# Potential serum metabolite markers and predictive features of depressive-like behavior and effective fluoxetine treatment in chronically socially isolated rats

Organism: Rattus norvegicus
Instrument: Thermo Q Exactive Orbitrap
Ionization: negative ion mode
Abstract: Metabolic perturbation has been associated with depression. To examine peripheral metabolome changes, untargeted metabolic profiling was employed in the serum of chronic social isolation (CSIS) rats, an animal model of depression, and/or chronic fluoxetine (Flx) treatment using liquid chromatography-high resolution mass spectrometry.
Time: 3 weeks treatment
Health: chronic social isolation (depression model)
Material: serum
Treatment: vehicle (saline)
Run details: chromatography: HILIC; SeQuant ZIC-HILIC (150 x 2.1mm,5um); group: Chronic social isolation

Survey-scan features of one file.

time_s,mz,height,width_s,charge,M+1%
1253,89.0222,2.5e5,60,-,-
1256,146.9398,3.3e5,371,-,-
1256,89.0343,4.5e4,20,-,-
1256,180.9183,3.4e4,501,-,-
1256,174.8295,9.9e3,50,-,-
1260,77.0157,1.3e4,33,-,-
1260,160.9553,1.1e4,202,-,-
1260,221.1550,8.5e3,73,-,-
1260,127.8715,7.6e3,89,-,-
1260,172.0989,7.3e3,133,-,-
1263,100.9345,7.9e3,99,-,-
1266,170.8342,4.4e4,40,-,-
1266,89.0486,3.5e4,23,-,-
1266,144.9444,2.4e4,501,-,-
1266,87.0207,7.8e3,209,-,-
1270,91.0316,4.2e4,27,-,-
1270,72.9932,3.4e4,436,-,-
1270,168.8372,2.9e4,43,-,-
1270,172.8310,2.1e4,43,-,-
1270,240.9469,9.8e3,275,-,-
1270,173.1191,8.5e3,295,-,-
1270,121.9145,7.4e3,106,-,-
1273,61.9882,4.5e5,37,-,-
1273,75.0090,3.6e5,40,-,-
1273,129.0570,3.1e5,53,-,-
1273,120.9025,7.9e4,129,-,-
1276,86.0002,1.2e5,33,-,-
1280,118.9054,2.4e5,46,-,-
1280,71.0139,6.2e4,50,-,-
1280,89.0024,5.7e4,13,-,-
1280,89.0466,3.6e4,17,-,-
1280,89.0162,3.5e4,30,-,-
1280,89.0424,1.4e4,63,-,-
1280,118.0425,7.5e3,53,-,-
1289,89.0475,5.3e4,33,-,-
1289,89.0342,3.3e4,36,-,-
1293,94.9815,8.5e3,156,-,-
1296,84.9912,3.6e4,185,-,-
1299,116.9084,2.5e5,53,-,-
1299,187.0427,2.3e4,359,-,-
1299,174.8658,7.3e3,302,-,-
1303,89.0476,5.5e4,13,-,-
1303,112.9910,1.8e4,189,-,-
1303,88.9889,9.1e3,132,-,-
1306,89.0042,1.9e4,23,-,-
1313,160.8430,4.5e5,63,-,-
1313,103.0411,4.2e5,99,-,-
1313,116.9085,2.6e5,13,-,-
1313,118.9054,2.6e5,13,-,-
1313,115.0414,8.8e4,422,-,-
1313,138.8613,3.0e4,521,-,-
1313,82.9464,2.5e4,524,-,-
1313,129.0206,2.1e4,63,-,-
1313,234.9548,1.3e4,335,-,-
1316,162.8401,4.4e5,265,-,-
1316,101.0254,1.5e5,156,-,-
1316,236.1057,7.6e3,70,-,-
1316,221.1551,7.6e3,146,-,-
1319,91.0293,1.9e5,33,-,-
1322,160.8430,4.0e5,13,-,-
1322,116.9084,2.3e5,20,-,-
1322,89.0222,2.3e5,63,-,-
1322,89.0020,4.7e4,26,-,-
1322,112.9831,1.5e4,83,-,-
1322,185.0826,7.3e3,185,-,-
1326,118.9054,2.2e5,17,-,-
1326,89.0151,3.6e4,46,-,-
1326,238.9319,8.6e3,352,-,-
1326,144.0409,8.0e3,258,-,-
1329,89.0343,3.5e4,50,-,-
1329,165.8375,8.1e3,43,-,-
1329,470.8542,7.6e3,33,-,-
1332,89.0158,3.8e4,60,-,-
1332,113.0005,3.2e4,366,-,-
1336,202.0421,9.3e3,179,-,-
1339,132.8691,5.3e5,405,-,-
1339,61.9882,4.6e5,86,-,-
1339,129.0570,2.9e5,50,-,-
1339,71.0139,5.8e4,27,-,-
1339,89.0035,4.0e4,13,-,-
1339,232.9756,1.7e4,328,-,-
1339,89.0488,9.7e3,20,-,-
1339,118.0061,8.5e3,36,-,-
1342,160.8430,4.7e5,23,-,-
1342,75.0089,3.5e5,33,-,-
1342,178.9212,9.7e4,507,1,5
1342,178.9783,1.9e4,438,-,-
1342,245.8745,9.3e3,152,-,-
1342,163.0411,8.6e3,99,-,-
1346,116.9085,2.4e5,23,-,-
1346,145.0518,4.1e4,133,-,-
1349,243.9680,2.4e4,235,-,-
1349,99.9267,8.1e3,80,-,-
1352,89.0224,2.2e5,40,-,-
1356,75.0090,3.6e5,26,-,-
1356,121.0308,1.2e5,829,-,-
1356,120.9025,9.1e4,66,-,-
1356,130.9312,6.9e4,658,-,-
1356,71.0139,5.8e4,23,-,-
1356,129.0206,1.9e4,23,-,-
1356,221.0127,1.3e4,176,-,-
1356,123.0294,1.1e4,242,-,-
1356,108.0468,8.2e3,99,-,-
1359,186.0464,7.4e3,70,-,-
1366,61.9883,4.2e5,30,-,-
1366,116.9085,2.7e5,46,-,-
1366,77.0156,1.2e4,17,-,-
1366,197.0228,7.4e3,23,-,-
1369,146.9398,3.2e5,79,-,-
1369,129.0570,2.8e5,46,-,-
1369,71.0139,5.9e4,46,-,-
1369,204.9446,2.4e4,401,-,-
1369,136.9109,1.2e4,524,-,-
1369,115.9221,8.9e3,76,-,-
1369,127.0039,7.9e3,69,-,-
1372,346.9681,9.6e3,123,-,-
1376,121.0722,1.1e4,361,-,-
1382,61.9883,4.4e5,23,-,-
1382,89.0027,5.6e4,50,-,-
1386,112.9829,1.4e4,17,-,-
1386,112.9838,9.7e3,17,-,-
1389,77.0156,1.5e4,20,-,-
1392,75.0090,3.3e5,17,-,-
1392,122.0341,1.1e4,159,-,-
1392,100.9345,7.9e3,73,-,-
1395,160.8430,4.0e5,17,-,-
1395,123.0213,7.6e3,403,-,-
1399,129.0571,2.6e5,20,-,-
1399,145.0518,4.4e4,230,-,-
1402,112.9911,1.6e4,109,-,-
1405,89.0141,1.9e4,17,-,-
1409,61.9882,4.8e5,60,-,-
1409,160.8430,3.9e5,56,-,-
1409,136.8643,1.7e5,528,-,-
1409,126.0321,2.6e4,146,-,-
1409,129.9375,1.3e4,232,-,-
1409,269.0253,1.3e4,303,-,-
1409,160.0229,9.3e3,163,-,-
1409,394.8904,8.6e3,53,-,-
1412,134.8663,3.6e5,581,-,-
1412,116.9084,2.6e5,30,-,-
1412,118.9054,2.5e5,83,-,-
1412,326.9032,1.4e4,259,-,-
1415,75.0089,3.5e5,23,-,-
1415,86.0002,1.3e5,23,-,-
1415,131.0725,9.3e4,326,-,-
1415,89.0474,5.0e4,73,-,-
1415,258.9156,2.7e4,521,-,-
1415,292.9866,1.6e4,219,-,-
1415,360.9740,9.7e3,93,-,-
1415,88.9888,9.4e3,69,-,-
1415,99.9266,7.6e3,116,-,-
1419,89.0029,4.6e4,10,-,-
1419,126.0321,2.5e4,223,-,-
1419,191.9332,2.4e4,511,-,-
1419,129.0205,2.0e4,20,-,-
1419,73.0296,1.3e4,133,-,-
1419,204.0486,9.4e3,63,-,-
1419,178.8436,8.9e3,99,-,-
1419,262.9108,7.7e3,40,-,-
1422,330.9957,8.3e3,46,-,-
1422,130.9587,7.9e3,321,-,-
1425,116.9084,2.6e5,40,-,-
1425,92.9755,1.1e5,863,-,-
1425,90.0195,5.6e4,926,-,-
1425,128.0543,1.1e4,56,-,-
1428,103.0411,3.9e5,50,-,-
1428,77.0157,1.4e4,40,-,-
1428,146.0259,7.9e3,219,-,-
1428,354.9571,7.4e3,66,-,-
1432,75.0090,3.3e5,40,-,-
1432,120.9025,8.9e4,56,-,-
1432,337.0128,1.2e4,90,-,-
1435,98.9078,1.3e4,166,-,-
1438,164.0363,7.6e3,46,-,-
1438,165.0313,7.4e3,159,-,-
1442,89.0020,5.5e4,56,-,-
1442,178.8160,9.3e3,508,-,-
1442,247.8716,7.2e3,86,-,-
1445,122.0260,1.1e5,63,-,-
1445,123.9477,2.1e4,481,-,-
1448,86.0002,1.4e5,40,-,-
1448,188.9124,1.7e4,40,-,-
1448,200.9202,1.2e4,33,-,-
1448,195.8376,7.8e3,50,-,-
1452,112.9829,1.5e4,63,-,-
1452,134.8764,1.3e4,33,-,-
1452,88.9887,1.1e4,33,-,-
1452,94.0055,7.9e3,40,-,-
1452,202.9191,7.6e3,13,-,-
1455,170.8342,2.6e5,40,1,5
1455,174.8297,6.4e4,33,-,-
1455,224.8886,2.0e4,33,-,-
1455,198.9232,1.6e4,33,-,-
1455,195.8558,1.6e4,37,-,-
1455,136.8733,1.6e4,37,-,-
1455,180.8629,1.5e4,43,-,-
1455,178.8659,1.3e4,30,-,-
1455,156.9306,1.1e4,30,-,-
1458,168.8371,1.7e5,37,-,-
